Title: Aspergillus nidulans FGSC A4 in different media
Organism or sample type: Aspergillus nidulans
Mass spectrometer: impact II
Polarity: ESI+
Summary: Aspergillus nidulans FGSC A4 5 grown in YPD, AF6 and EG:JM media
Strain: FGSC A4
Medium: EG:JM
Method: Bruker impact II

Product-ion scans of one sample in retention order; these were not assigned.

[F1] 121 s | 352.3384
120.0760,16 / 127.0907,11 / 140.0632,21 / 158.9934,11 / 161.9817,10 / 166.0038,10 / 201.9512,11 / 223.1297,10 /
263.1662,10 / 283.7859,10 / 297.1309,10 / 349.1440,11 / 349.1835,100 / 350.1846,21

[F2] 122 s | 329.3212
120.0767,56 / 164.8256,14 / 171.1068,15 / 172.1085,16 / 182.0913,22 / 183.0855,15 / 190.9263,12 / 192.0604,17 /
202.0815,12 / 207.8259,15 / 210.0701,14 / 229.0943,100 / 286.1164,80 / 308.1071,12

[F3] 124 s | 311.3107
164.8670,77 / 168.8603,52 / 172.8561,80 / 181.9211,55 / 182.9471,100 / 184.8571,62 / 202.9990,58 / 207.1462,91 /
208.1105,59 / 209.8654,65 / 224.0659,53 / 224.0921,53 / 237.8790,62 / 242.8815,55

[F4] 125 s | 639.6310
119.0300,13 / 133.0450,25 / 135.0244,13 / 149.0398,22 / 171.1535,12 / 217.1927,11 / 241.2321,15 / 259.2447,12 /
311.3127,69 / 312.3150,29 / 329.3214,100 / 330.3262,20 / 371.3127,11 / 507.3130,15

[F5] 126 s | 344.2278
148.9299,24 / 170.0561,27 / 171.9925,24 / 178.9993,30 / 197.9324,31 / 198.1077,35 / 202.9436,31 / 204.9927,24 /
224.0583,33 / 226.8844,22 / 229.8700,24 / 247.0215,26 / 276.8953,46 / 284.0999,100

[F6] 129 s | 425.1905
166.0822,32 / 196.0933,20 / 208.0927,58 / 214.1045,31 / 232.1149,83 / 259.1415,16 / 263.1366,52 / 264.1188,13 /
292.1163,33 / 305.1474,86 / 310.1279,18 / 328.1388,16 / 389.1702,100 / 390.1772,17

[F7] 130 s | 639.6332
119.0295,25 / 133.0443,61 / 149.0397,30 / 213.1980,20 / 231.2111,14 / 283.2793,17 / 309.2932,18 / 311.3111,100 /
312.3137,17 / 313.2920,18 / 329.3197,33 / 330.3250,15 / 381.0524,19 / 639.6322,26

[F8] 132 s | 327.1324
107.0440,8 / 114.0368,10 / 119.0455,7 / 136.0707,100 / 146.0547,16 / 148.0701,9 / 164.0647,7 / 193.0937,7 /
201.0426,8 / 221.0886,16 / 237.0866,7 / 254.1152,25 / 279.0912,19 / 280.0940,8

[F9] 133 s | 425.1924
112.0706,21 / 166.0815,54 / 208.0937,64 / 214.1046,41 / 232.1140,74 / 263.1371,88 / 292.1164,48 / 295.1922,14 /
305.1485,93 / 306.1516,14 / 310.1266,20 / 328.1400,13 / 389.1711,100 / 390.1732,37

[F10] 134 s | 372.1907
165.0854,39 / 185.1233,24 / 215.9725,26 / 221.0894,23 / 225.1198,24 / 227.1244,100 / 228.1267,23 / 283.1456,24 /
285.9919,26 / 297.0516,26 / 327.1330,91 / 329.9812,44 / 333.0294,50 / 347.9892,32

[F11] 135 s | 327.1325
121.0216,35 / 136.0704,100 / 170.0546,15 / 179.0800,14 / 184.9078,14 / 193.0920,24 / 197.0668,15 / 201.0408,30 /
221.0879,19 / 235.9716,20 / 254.1155,18 / 262.1035,14 / 279.0907,80 / 325.2882,14

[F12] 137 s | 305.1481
113.0543,31 / 131.0761,22 / 158.0920,56 / 173.0864,39 / 213.1348,15 / 217.9531,17 / 227.1982,45 / 245.1264,30 /
259.1414,100 / 263.1370,39 / 272.8770,18 / 285.1208,24 / 287.1367,54 / 303.1324,16

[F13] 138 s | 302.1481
131.0763,11 / 143.0669,17 / 158.0917,100 / 159.0948,12 / 161.9717,6 / 168.0765,32 / 170.0561,7 / 170.0912,6 /
185.1031,12 / 196.0706,8 / 211.0836,14 / 227.1965,7 / 239.0779,12 / 259.1400,16

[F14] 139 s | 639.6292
309.0413,2 / 311.3112,13 / 312.3156,3 / 313.3172,2 / 329.3222,8 / 330.3241,3 / 331.3013,2 / 371.3137,2 /
387.3114,3 / 405.3175,3 / 406.3213,2 / 507.3183,2 / 605.4283,4 / 639.6307,100

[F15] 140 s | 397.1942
141.9531,58 / 178.9960,100 / 207.9780,52 / 217.9564,39 / 218.9374,38 / 219.9756,56 / 222.0061,38 / 249.1220,36 /
259.1423,42 / 291.0472,56 / 302.0969,38 / 309.1502,73 / 311.1680,35 / 312.1687,82

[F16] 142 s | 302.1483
130.0581,19 / 131.0769,18 / 143.0680,14 / 144.0746,24 / 156.0745,13 / 158.0908,100 / 168.0761,50 / 170.0548,18 /
180.8640,34 / 185.1035,24 / 205.9317,13 / 211.0825,31 / 227.1958,23 / 259.1381,13

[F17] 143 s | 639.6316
133.0439,3 / 149.0391,2 / 311.3110,8 / 312.3148,3 / 329.3238,7 / 330.3228,2 / 347.3324,2 / 371.3158,3 /
387.3099,2 / 388.3065,1 / 405.3249,1 / 507.3185,3 / 605.4277,4 / 639.6309,100

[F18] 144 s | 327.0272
141.0340,16 / 174.9876,59 / 180.9298,17 / 183.0967,44 / 215.1112,20 / 250.9995,17 / 279.0921,89 / 285.2761,100 /
289.1998,28 / 299.1368,15 / 311.3100,15 / 325.1376,18 / 325.1863,17 / 325.2916,85

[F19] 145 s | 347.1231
130.0593,18 / 146.0541,37 / 155.1006,24 / 156.0771,14 / 170.0549,17 / 172.0710,23 / 183.0853,14 / 184.0698,14 /
184.0903,12 / 188.0657,100 / 215.0804,13 / 228.2000,16 / 276.8949,30 / 294.9020,16

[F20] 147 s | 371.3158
121.0601,100 / 145.0121,95 / 149.1270,66 / 155.9818,78 / 169.0117,71 / 174.9885,96 / 184.9634,69 / 212.0458,75 /
215.1131,92 / 222.1307,74 / 253.8234,64 / 257.0680,66 / 272.8715,73 / 295.1986,94

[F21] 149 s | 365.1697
112.0702,12 / 162.0859,12 / 164.0660,6 / 166.0806,32 / 167.0844,6 / 172.0919,100 / 173.0984,8 / 201.0972,10 /
208.0927,25 / 222.1091,21 / 263.1371,10 / 268.1142,8 / 305.1474,12 / 329.1475,14

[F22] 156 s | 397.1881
227.1985,23 / 231.1080,37 / 266.1662,29 / 266.2755,19 / 291.0486,27 / 310.1571,100 / 311.1668,43 / 312.1682,29 /
313.1681,27 / 331.1758,23 / 354.9954,27 / 355.8740,13 / 377.3237,17 / 393.2964,23

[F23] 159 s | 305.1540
112.0702,27 / 130.0598,67 / 131.0753,19 / 134.0910,19 / 144.0754,44 / 158.0902,19 / 162.0860,59 / 200.1030,22 /
208.0928,100 / 242.1253,48 / 259.1452,21 / 262.1529,38 / 288.1311,25 / 303.2824,22

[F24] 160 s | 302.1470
112.0698,21 / 173.0869,8 / 208.0926,100 / 209.0954,8 / 227.1964,11 / 257.2446,17 / 258.2479,8 / 259.1421,53 /
262.1524,23 / 283.1059,11 / 283.2617,16 / 284.1367,8 / 287.1366,16 / 288.1348,10

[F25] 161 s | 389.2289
129.0489,34 / 147.0597,42 / 149.0184,96 / 167.0284,69 / 231.1082,64 / 241.1770,51 / 259.1902,27 / 273.1775,29 /
311.1639,100 / 329.1751,20 / 347.1839,16 / 371.2291,22 / 371.3145,20 / 386.2471,18

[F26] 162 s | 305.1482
112.0702,39 / 120.0756,7 / 134.0903,8 / 144.0755,35 / 146.0910,12 / 162.0864,100 / 163.0900,6 / 180.0970,7 /
208.0926,62 / 209.0966,11 / 213.1357,7 / 227.1975,7 / 242.1261,7 / 259.1430,13

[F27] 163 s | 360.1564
144.0756,26 / 158.0911,100 / 159.0951,17 / 168.0764,21 / 184.0700,17 / 185.0534,17 / 190.0826,19 / 197.0756,15 /
219.1102,17 / 221.9698,17 / 225.0406,19 / 230.9761,16 / 232.0714,15 / 261.0175,16

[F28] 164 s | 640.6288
119.0289,22 / 133.0440,100 / 134.0444,18 / 149.0406,41 / 171.1513,21 / 230.0993,21 / 241.2296,16 / 295.2779,22 /
305.1479,18 / 311.3107,71 / 313.2913,31 / 329.3218,97 / 330.3257,42 / 605.4323,18

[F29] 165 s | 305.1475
112.0701,49 / 120.0745,11 / 129.0631,9 / 134.0909,9 / 144.0759,35 / 162.0865,100 / 163.0907,11 / 180.0975,8 /
208.0925,83 / 209.0971,8 / 213.1349,13 / 217.1305,8 / 245.1237,19 / 259.1411,36

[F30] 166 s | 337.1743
121.0952,40 / 128.1003,100 / 131.0544,28 / 136.0696,49 / 144.0390,45 / 148.0807,36 / 164.8695,47 / 165.0499,89 /
178.0817,56 / 189.0963,29 / 224.0643,35 / 255.2282,39 / 256.2582,29 / 295.1915,56

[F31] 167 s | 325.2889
169.1291,13 / 174.9879,52 / 183.0963,55 / 184.1007,17 / 263.0151,22 / 279.0912,69 / 280.0966,21 / 284.1962,69 /
285.2766,100 / 286.2783,21 / 293.2061,14 / 311.3094,29 / 323.1587,21 / 325.2904,83

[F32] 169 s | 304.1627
130.0596,22 / 144.0746,21 / 158.0914,73 / 162.0863,22 / 168.0762,24 / 170.0904,18 / 175.0820,17 / 200.1039,18 /
208.0941,22 / 216.1447,17 / 217.1293,79 / 227.1973,22 / 245.1256,100 / 246.1284,23

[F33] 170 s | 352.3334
139.9868,16 / 155.1011,15 / 183.1456,26 / 197.0441,10 / 211.1405,14 / 217.0120,11 / 217.1296,12 / 227.1973,18 /
244.1432,22 / 245.1258,100 / 246.1280,18 / 262.1554,10 / 277.1641,18 / 314.2060,10

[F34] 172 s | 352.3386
144.0387,37 / 176.0672,35 / 182.0065,30 / 183.1446,52 / 195.1066,28 / 199.1806,29 / 210.0750,31 / 217.1287,34 /
219.9718,28 / 227.1976,45 / 244.1387,29 / 245.1259,100 / 280.1321,34 / 303.1035,29

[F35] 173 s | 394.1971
126.0853,29 / 136.0700,35 / 143.1125,17 / 149.0184,100 / 178.0808,40 / 189.1181,33 / 211.1402,17 / 287.1053,14 /
305.1166,16 / 307.1327,16 / 309.1487,43 / 311.1650,38 / 327.1572,19 / 329.1769,17

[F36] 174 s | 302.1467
158.0914,46 / 173.0871,32 / 191.0979,27 / 208.0931,28 / 245.1263,27 / 247.2395,43 / 257.2458,100 / 258.2486,38 /
259.1396,26 / 265.2502,38 / 275.2579,26 / 283.1060,83 / 283.2617,95 / 302.1482,27

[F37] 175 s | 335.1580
142.0807,100 / 143.0862,11 / 144.0766,11 / 152.0667,16 / 155.0993,10 / 162.0880,18 / 167.1503,15 / 192.0975,47 /
193.0995,13 / 208.0919,15 / 220.0926,18 / 238.1035,24 / 295.1927,15 / 333.1785,11

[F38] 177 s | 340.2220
144.0963,22 / 156.0582,21 / 167.0793,23 / 167.1506,100 / 172.1280,38 / 174.1125,22 / 177.0342,25 / 182.0768,23 /
202.9281,30 / 218.9487,21 / 223.1440,30 / 246.9734,22 / 279.8070,21 / 295.1934,37

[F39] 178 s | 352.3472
114.0609,32 / 144.0380,42 / 180.1213,37 / 185.1655,38 / 211.1846,38 / 217.9552,45 / 227.1961,100 / 245.1266,56 /
255.1091,41 / 256.2570,34 / 272.0762,42 / 277.8936,47 / 282.1364,42 / 336.1899,46

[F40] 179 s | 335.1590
124.0706,15 / 131.0439,12 / 142.0807,100 / 143.0833,18 / 152.0649,20 / 162.0846,12 / 167.1497,12 / 192.0975,83 /
208.0937,15 / 227.1979,13 / 229.0948,24 / 238.1048,25 / 239.1097,12 / 299.1369,14

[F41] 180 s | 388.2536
129.0500,16 / 133.0803,23 / 136.0541,10 / 149.0179,100 / 207.0251,7 / 212.0433,9 / 225.0361,10 / 256.2592,8 /
258.9854,8 / 270.0285,8 / 309.1472,12 / 316.2405,8 / 327.1577,8 / 329.1755,10

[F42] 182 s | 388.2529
129.0494,22 / 133.0813,7 / 139.9870,7 / 149.0180,100 / 166.1177,8 / 179.0118,9 / 179.1126,10 / 198.0303,8 /
295.1924,8 / 299.0541,7 / 307.1330,7 / 309.1489,7 / 311.1674,11 / 329.1760,9

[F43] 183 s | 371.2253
129.0488,35 / 147.0604,29 / 174.9875,19 / 177.1070,16 / 198.0276,19 / 212.0430,13 / 226.0604,15 / 227.1248,100 /
228.1275,15 / 250.9948,19 / 289.7091,14 / 327.2085,15 / 368.2300,18 / 368.3872,15

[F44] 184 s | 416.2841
172.1284,28 / 180.0944,27 / 194.1102,39 / 211.1382,26 / 271.1508,35 / 295.1915,37 / 310.1566,45 / 333.8714,25 /
339.1985,24 / 371.2256,100 / 372.2299,35 / 374.1745,28 / 395.1790,25 / 396.2684,24

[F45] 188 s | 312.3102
114.0497,12 / 122.0377,13 / 128.0651,25 / 131.0760,100 / 156.0834,14 / 163.9866,19 / 164.8687,18 / 172.0935,21 /
213.0616,21 / 220.9851,12 / 221.1619,12 / 221.1875,12 / 254.8661,15 / 256.2601,39

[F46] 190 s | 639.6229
119.0288,27 / 133.0443,46 / 135.0235,12 / 149.0403,24 / 167.1727,11 / 227.2141,17 / 295.2797,15 / 311.3095,100 /
312.3153,22 / 313.3162,19 / 329.3217,48 / 330.3244,41 / 371.3136,12 / 405.3241,10

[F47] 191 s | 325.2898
165.0858,15 / 174.9869,60 / 176.9847,18 / 183.0972,33 / 250.9996,11 / 263.0163,12 / 267.2652,19 / 279.0902,51 /
285.2774,62 / 286.2815,12 / 289.1991,42 / 307.2104,19 / 323.1598,12 / 325.2905,100

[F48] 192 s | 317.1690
114.0494,29 / 128.0649,7 / 129.0669,4 / 130.0809,15 / 131.0761,100 / 132.0793,5 / 146.0754,8 / 163.1028,7 /
172.0918,11 / 173.0867,17 / 187.1041,7 / 205.1144,6 / 220.0556,4 / 256.2611,6

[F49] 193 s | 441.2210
141.9529,51 / 155.9814,32 / 169.9976,100 / 182.0714,37 / 198.0289,74 / 212.0431,41 / 214.0809,31 / 226.0637,33 /
230.1349,85 / 231.1115,35 / 254.0935,35 / 281.1166,31 / 310.1579,35 / 357.1801,47

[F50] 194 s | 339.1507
151.0924,19 / 172.1282,25 / 174.9870,16 / 194.1089,13 / 231.1080,17 / 282.2760,30 / 295.1933,34 / 307.2813,12 /
319.2826,20 / 323.2750,15 / 325.2903,100 / 336.1927,27 / 337.1755,19 / 339.1511,69

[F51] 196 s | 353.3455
127.0881,8 / 171.1522,5 / 199.1830,5 / 227.2147,6 / 241.2309,7 / 291.0465,5 / 309.2954,11 / 311.3112,100 /
312.3136,31 / 313.3124,7 / 329.3218,98 / 330.3246,32 / 331.3247,6 / 353.3409,14

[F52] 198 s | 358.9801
205.1136,17 / 221.9669,18 / 229.0934,33 / 229.9684,17 / 285.1212,15 / 291.0458,55 / 293.0418,74 / 295.0390,16 /
317.1713,16 / 325.2907,60 / 332.3236,15 / 339.2704,18 / 345.1069,16 / 358.9792,100

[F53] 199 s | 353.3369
127.0878,37 / 157.1361,20 / 185.1662,19 / 199.1840,30 / 213.1992,32 / 227.2142,28 / 241.2322,17 / 255.2500,18 /
281.2640,22 / 291.0462,21 / 311.3109,98 / 312.3125,40 / 329.3221,100 / 330.3257,30

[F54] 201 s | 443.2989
310.1577,59 / 312.1730,64 / 328.1692,39 / 401.2191,29 / 402.2061,51 / 405.1741,50 / 405.2057,46 / 406.2038,29 /
421.2210,29 / 423.1801,47 / 423.2142,39 / 424.1788,37 / 441.2193,49 / 443.2979,100

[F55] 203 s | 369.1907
129.0486,73 / 147.0612,31 / 165.0868,33 / 198.0285,26 / 212.0448,40 / 227.1237,100 / 240.0769,56 / 241.1757,29 /
253.9976,27 / 254.0926,27 / 268.1093,31 / 326.1942,27 / 327.0050,31 / 367.0498,32

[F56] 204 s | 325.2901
136.0571,21 / 136.0710,20 / 144.9691,21 / 155.1497,42 / 161.1272,21 / 171.1294,17 / 176.9276,18 / 189.0507,17 /
199.0587,18 / 225.1549,100 / 234.0591,23 / 242.1832,71 / 279.0910,87 / 285.2734,26

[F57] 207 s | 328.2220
155.1486,27 / 174.9878,49 / 176.9841,44 / 183.0956,44 / 183.1443,32 / 197.1229,17 / 211.1402,35 / 250.9975,27 /
284.1941,65 / 285.2771,72 / 286.2784,18 / 309.2939,17 / 325.2900,100 / 326.2918,18

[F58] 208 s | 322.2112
144.0745,33 / 149.0179,24 / 160.0712,29 / 172.1081,25 / 175.0820,25 / 178.0824,22 / 191.0765,26 / 210.0745,26 /
213.8362,20 / 217.1315,22 / 224.9581,19 / 279.0900,100 / 281.0949,23 / 305.1736,19

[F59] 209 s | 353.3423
151.1440,28 / 165.9258,22 / 166.1182,23 / 183.1476,28 / 189.9794,27 / 194.1126,42 / 201.9910,23 / 208.9971,26 /
211.1390,100 / 212.1218,29 / 227.1952,37 / 239.0338,26 / 293.1033,26 / 309.1815,22

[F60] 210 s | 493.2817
199.1144,10 / 199.9659,8 / 211.1414,18 / 228.0994,12 / 240.0741,8 / 256.2602,8 / 297.1443,8 / 317.1552,12 /
380.1925,42 / 381.1919,11 / 385.8066,10 / 453.2688,8 / 458.2422,22 / 493.2780,100

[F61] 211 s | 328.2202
169.1281,16 / 174.9874,39 / 176.9849,15 / 183.0973,25 / 193.0817,12 / 197.1243,37 / 231.1656,13 / 250.9966,23 /
252.9933,18 / 267.2658,27 / 285.2768,64 / 311.3094,28 / 325.2903,100 / 326.2936,24

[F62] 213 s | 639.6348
211.1395,5 / 311.3113,7 / 312.3148,2 / 329.3225,10 / 330.3252,2 / 371.3177,2 / 387.3125,2 / 405.3211,2 /
406.3234,2 / 507.3168,2 / 605.4288,3 / 606.4315,2 / 607.4324,2 / 639.6313,100

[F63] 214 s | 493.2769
211.1400,100 / 212.1452,14 / 233.1230,13 / 259.1051,17 / 263.9849,16 / 283.0662,18 / 296.1436,17 / 299.1508,15 /
299.9610,13 / 311.0684,14 / 317.1573,28 / 323.2260,13 / 458.2390,40 / 493.2777,51

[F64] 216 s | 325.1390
174.9871,41 / 175.0820,10 / 183.0968,24 / 191.0771,78 / 192.0811,17 / 267.8989,12 / 279.0912,53 / 284.1960,22 /
285.2763,58 / 307.1267,100 / 307.2126,10 / 308.1311,28 / 311.3104,11 / 325.1389,100

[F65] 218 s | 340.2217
152.0105,16 / 153.1331,100 / 155.1024,23 / 160.9795,13 / 161.9710,17 / 168.8631,24 / 172.1284,25 / 181.1293,21 /
182.1319,14 / 189.9774,30 / 192.0065,24 / 194.9357,14 / 197.9824,14 / 226.8716,25

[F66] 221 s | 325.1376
159.0870,15 / 174.9866,47 / 183.0963,25 / 261.1214,13 / 279.0922,54 / 285.2763,50 / 289.2006,12 / 307.1273,13 /
307.2108,14 / 311.3106,13 / 321.1540,13 / 322.1570,17 / 323.1375,100 / 325.1402,16

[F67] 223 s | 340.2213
112.0821,15 / 145.0596,17 / 153.1330,100 / 155.1016,26 / 181.1274,27 / 183.1459,16 / 197.1616,16 / 209.1247,14 /
226.9371,15 / 262.0251,14 / 262.1019,16 / 284.2910,25 / 295.1955,21 / 325.2890,18

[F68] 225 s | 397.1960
141.9526,53 / 169.9979,31 / 178.0819,60 / 184.0144,48 / 235.1539,40 / 240.0766,33 / 266.1659,38 / 310.1562,34 /
311.1646,46 / 319.1597,49 / 329.1724,37 / 337.1740,100 / 355.1948,43 / 394.2081,37

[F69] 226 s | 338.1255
153.1328,19 / 171.1341,20 / 181.1300,64 / 209.1245,100 / 210.1283,19 / 211.1400,24 / 243.1672,21 / 268.8596,19 /
272.0874,20 / 282.2767,48 / 323.2745,17 / 325.2905,98 / 335.1066,38 / 336.1049,19

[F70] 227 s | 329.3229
164.9920,31 / 167.0658,39 / 173.0589,24 / 179.0112,52 / 190.8683,31 / 192.0314,26 / 197.0132,25 / 213.0191,26 /
215.8766,25 / 225.1577,100 / 226.1577,27 / 242.1828,68 / 251.0481,29 / 270.2798,44

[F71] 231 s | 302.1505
131.0435,12 / 131.0744,12 / 152.0672,12 / 155.1381,10 / 194.9364,12 / 200.8640,11 / 204.9335,11 / 227.1979,16 /
239.0778,11 / 247.2399,18 / 257.2448,28 / 258.2478,11 / 283.1062,100 / 299.1967,10

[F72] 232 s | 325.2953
147.1098,19 / 151.1416,16 / 152.0423,15 / 152.9975,18 / 155.1043,19 / 177.0636,22 / 197.0810,15 / 205.1935,17 /
235.0833,25 / 255.1106,19 / 266.8646,16 / 279.0911,100 / 280.0946,21 / 309.1934,15

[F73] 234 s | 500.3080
211.1394,23 / 282.2820,9 / 286.9854,8 / 308.2166,8 / 313.1080,7 / 385.8971,8 / 400.8442,7 / 409.9482,8 /
411.2281,7 / 455.2489,95 / 456.2494,31 / 457.0457,8 / 458.2576,8 / 500.3077,100

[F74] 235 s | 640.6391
211.1404,8 / 212.1439,2 / 311.3106,10 / 312.3159,5 / 329.3223,17 / 330.3219,6 / 371.3144,8 / 387.3066,5 /
388.3114,3 / 403.3398,3 / 507.3207,4 / 508.3230,4 / 605.4266,6 / 640.6344,100

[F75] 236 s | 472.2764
155.0647,45 / 173.0766,46 / 195.1191,43 / 197.0462,27 / 199.0922,30 / 211.1420,100 / 212.1456,30 / 243.1204,49 /
262.0036,35 / 264.0250,42 / 285.1417,70 / 300.1328,39 / 338.1894,28 / 455.2494,31

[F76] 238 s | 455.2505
195.9543,31 / 211.1403,91 / 212.1431,45 / 231.1671,22 / 340.2180,30 / 371.2131,29 / 415.1488,27 / 415.1996,28 /
415.2534,100 / 416.2231,44 / 433.2022,27 / 437.1914,29 / 453.2105,55 / 453.2707,23

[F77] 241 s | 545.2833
128.0651,15 / 131.0763,45 / 149.0865,15 / 173.0867,40 / 174.0900,10 / 225.0416,8 / 235.8658,8 / 243.1304,100 /
244.1348,13 / 261.1442,10 / 262.0249,8 / 285.1409,9 / 337.1794,7 / 433.2335,7

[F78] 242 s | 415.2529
149.0189,28 / 155.1003,27 / 183.0881,28 / 184.0128,45 / 201.1070,30 / 208.1019,33 / 211.1410,100 / 225.0396,30 /
257.9561,34 / 309.1754,54 / 319.1629,59 / 344.9932,32 / 346.9933,27 / 355.1844,52

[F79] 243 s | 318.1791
120.0757,8 / 130.0592,5 / 175.0817,42 / 176.0854,4 / 183.0867,4 / 186.1231,11 / 203.0778,11 / 214.1178,6 /
231.1454,34 / 232.1488,6 / 241.1315,5 / 259.1415,100 / 260.1457,11 / 276.1685,14

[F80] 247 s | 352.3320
162.0965,75 / 171.9669,26 / 194.1134,76 / 205.0836,20 / 210.0783,24 / 211.1389,61 / 212.1229,100 / 219.9713,23 /
227.1976,44 / 230.1340,29 / 291.1661,27 / 295.1645,41 / 309.1799,34 / 319.1642,41

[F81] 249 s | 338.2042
155.1004,52 / 172.1279,100 / 183.1443,91 / 211.1398,92 / 223.1408,58 / 241.1493,45 / 245.1857,31 / 295.1932,27 /
303.0349,30 / 307.1275,25 / 325.2916,78 / 335.1576,27 / 336.1962,37 / 338.2057,60

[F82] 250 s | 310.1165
154.0603,6 / 181.0712,100 / 182.0744,14 / 219.0887,3 / 247.0833,5 / 262.0945,7 / 263.0993,4 / 264.1107,7 /
308.1010,7 / 310.1170,13

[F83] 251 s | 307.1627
181.0711,100 / 182.0742,11 / 219.0872,32 / 227.1961,8 / 247.0832,58 / 248.0850,12 / 249.0876,11 / 262.0949,65 /
263.0979,15 / 264.1104,38 / 265.1151,8 / 280.1066,10 / 290.0885,15 / 291.0931,7

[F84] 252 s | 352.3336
127.0878,5 / 157.1349,4 / 185.1667,4 / 199.1838,5 / 213.1998,4 / 227.2150,5 / 291.0464,5 / 309.2961,9 /
311.3109,97 / 312.3135,27 / 313.3092,7 / 329.3218,100 / 330.3245,26 / 352.3378,43

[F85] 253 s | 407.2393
128.1010,100 / 141.9656,57 / 155.9811,79 / 169.9978,49 / 198.0298,49 / 204.1189,39 / 212.0464,55 / 225.1554,43 /
226.0602,63 / 230.1355,74 / 246.1305,59 / 287.1923,53 / 323.1943,76 / 324.1968,41

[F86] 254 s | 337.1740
121.0596,22 / 128.1027,5 / 135.0621,7 / 136.0695,6 / 149.0545,10 / 150.0855,20 / 153.0972,6 / 160.0713,38 /
168.0058,7 / 174.1069,18 / 178.0810,100 / 179.0859,8 / 245.1627,6 / 295.1927,6

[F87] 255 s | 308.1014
162.0866,39 / 164.8678,46 / 175.9965,40 / 181.0711,73 / 207.1449,100 / 219.0884,29 / 219.9765,27 / 227.1993,48 /
237.8759,29 / 247.0821,37 / 251.1342,43 / 254.8650,33 / 262.0968,38 / 308.1003,55

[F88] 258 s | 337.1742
128.1010,36 / 154.0815,36 / 160.0716,44 / 166.0822,33 / 175.0817,36 / 178.0825,100 / 181.1312,38 / 191.0779,76 /
200.9291,36 / 224.0629,33 / 256.2311,30 / 295.1900,49 / 306.1775,37 / 313.2020,43

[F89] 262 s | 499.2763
172.1271,65 / 173.0863,66 / 182.9269,56 / 223.0456,56 / 227.0552,91 / 282.1205,61 / 298.9938,56 / 309.1473,78 /
326.0305,54 / 327.1581,54 / 350.1184,54 / 412.8591,55 / 478.2120,57 / 497.2435,100

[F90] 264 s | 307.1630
114.0855,70 / 131.0442,25 / 144.0755,39 / 152.1007,24 / 162.0861,100 / 166.0823,20 / 192.0087,72 / 208.0935,27 /
209.0672,26 / 210.0733,23 / 223.0823,26 / 227.1966,36 / 254.8643,23 / 305.1655,22

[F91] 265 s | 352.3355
150.0856,11 / 155.1009,8 / 167.1495,100 / 168.1523,10 / 183.1806,7 / 194.1130,9 / 195.1440,39 / 211.1410,11 /
212.1247,18 / 223.1390,13 / 225.0439,6 / 227.1985,11 / 257.1841,14 / 336.1946,8
